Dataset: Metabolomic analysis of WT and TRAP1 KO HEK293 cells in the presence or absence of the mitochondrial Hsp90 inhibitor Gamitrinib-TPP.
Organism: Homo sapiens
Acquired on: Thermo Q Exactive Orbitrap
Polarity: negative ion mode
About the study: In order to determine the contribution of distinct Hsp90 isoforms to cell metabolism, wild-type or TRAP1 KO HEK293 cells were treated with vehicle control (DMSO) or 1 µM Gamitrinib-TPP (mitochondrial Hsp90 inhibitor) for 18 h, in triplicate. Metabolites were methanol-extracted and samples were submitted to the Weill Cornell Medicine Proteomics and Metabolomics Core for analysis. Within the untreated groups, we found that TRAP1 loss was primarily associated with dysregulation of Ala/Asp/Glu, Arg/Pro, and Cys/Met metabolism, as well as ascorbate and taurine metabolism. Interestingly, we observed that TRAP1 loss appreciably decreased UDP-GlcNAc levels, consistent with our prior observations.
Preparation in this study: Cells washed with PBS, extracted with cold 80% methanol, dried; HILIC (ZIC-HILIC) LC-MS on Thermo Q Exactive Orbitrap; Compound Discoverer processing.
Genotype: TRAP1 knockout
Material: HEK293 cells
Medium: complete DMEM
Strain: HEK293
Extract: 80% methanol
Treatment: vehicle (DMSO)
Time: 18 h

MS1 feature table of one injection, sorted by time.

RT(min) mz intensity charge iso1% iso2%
7.53 147.066 5.0e4 - - -
7.53 119.039 3.0e4 - - -
7.55 196.073 6.8e4 - - -
7.55 212.054 5.7e4 - - -
7.57 148.007 4.7e4 - - -
7.57 102.031 2.9e4 - - -
7.59 124.004 9.5e4 - - -
7.59 141.011 7.7e4 - - -
7.59 190.043 6.5e4 - - -
7.59 280.078 2.5e4 - - -
7.61 283.164 3.0e5 1 12 -
7.61 215.065 1.8e5 - - -
7.61 376.097 1.0e5 - - -
7.61 130.127 8.1e4 - - -
7.61 458.100 5.7e4 - - -
7.61 452.083 4.5e4 - - -
7.61 540.102 2.6e4 - - -
7.63 294.094 2.8e5 1 13 -
7.63 181.072 2.3e5 - - -
7.63 252.083 7.5e4 - - -
7.63 130.048 7.3e4 - - -
7.63 121.051 7.0e4 - - -
7.63 304.053 6.2e4 - - -
7.63 370.080 6.2e4 - - -
7.63 214.070 6.1e4 - - -
7.63 318.055 4.8e4 - - -
7.63 416.089 3.8e4 - - -
7.63 365.167 3.7e4 - - -
7.63 352.105 3.0e4 - - -
7.63 436.105 3.0e4 - - -
7.63 130.097 2.9e4 - - -
7.63 534.085 2.9e4 - - -
7.63 161.046 2.5e4 - - -
7.63 276.932 2.4e4 - - -
7.65 130.083 2.2e5 - - -
7.65 130.125 6.8e4 - - -
7.65 400.057 2.7e4 - - -
7.68 188.046 2.2e5 - - -
7.70 144.067 1.7e5 - - -
7.70 135.045 1.0e5 - - -
7.70 169.062 6.8e4 - - -
7.70 91.030 5.5e4 - - -
7.70 354.102 3.3e4 - - -
7.70 162.042 2.6e4 - - -
7.72 190.072 1.4e5 - - -
7.72 216.088 8.5e4 - - -
7.74 130.083 1.4e5 - - -
7.76 172.062 8.8e4 - - -
7.76 231.044 6.3e4 - - -
7.76 336.899 3.5e4 - - -
7.76 306.026 2.7e4 - - -
7.78 94.990 1.0e5 - - -
7.78 185.057 2.7e4 - - -
7.80 196.029 2.6e5 1 7 -
7.83 173.957 1.7e5 1 14 -
7.83 154.947 1.6e5 - - -
7.83 194.906 1.5e5 - - -
7.83 174.955 1.2e5 - - -
7.83 141.011 9.0e4 - - -
7.83 292.946 8.7e4 - - -
7.83 336.964 5.3e4 - - -
7.83 314.928 5.0e4 - - -
7.83 234.976 4.4e4 - - -
7.83 233.978 3.4e4 - - -
7.83 202.109 3.1e4 - - -
7.83 396.931 2.7e4 - - -
7.85 283.029 6.9e4 - - -
7.85 187.010 3.2e4 - - -
7.85 338.998 2.6e4 - - -
7.85 198.976 2.4e4 - - -
7.87 326.125 2.9e5 1 17 -
7.87 408.128 3.8e4 - - -
7.87 236.992 3.1e4 - - -
7.87 256.059 3.0e4 - - -
7.87 352.946 2.6e4 - - -
7.87 178.018 2.6e4 - - -
7.87 270.942 2.5e4 - - -
7.87 119.031 2.4e4 - - -
7.92 365.032 2.9e4 - - -
7.94 367.089 8.2e4 - - -
7.94 141.012 7.3e4 - - -
7.94 261.041 3.2e4 - - -
7.94 389.071 2.8e4 - - -
7.96 285.086 2.6e5 1 18 -
7.96 141.022 6.8e4 - - -
7.98 150.023 3.5e4 - - -
7.98 299.070 3.4e4 - - -
8.00 307.068 5.3e4 - - -
8.00 449.092 4.1e4 - - -
8.00 301.060 3.2e4 - - -
8.00 291.027 2.7e4 - - -
8.00 209.934 2.4e4 - - -
8.02 374.143 3.6e4 - - -
8.02 149.043 3.6e4 - - -
8.02 246.021 3.1e4 - - -
8.02 374.115 3.1e4 - - -
8.05 394.053 6.6e4 - - -
8.05 232.026 5.8e4 - - -
8.05 172.098 5.1e4 - - -
8.05 133.052 3.0e4 - - -
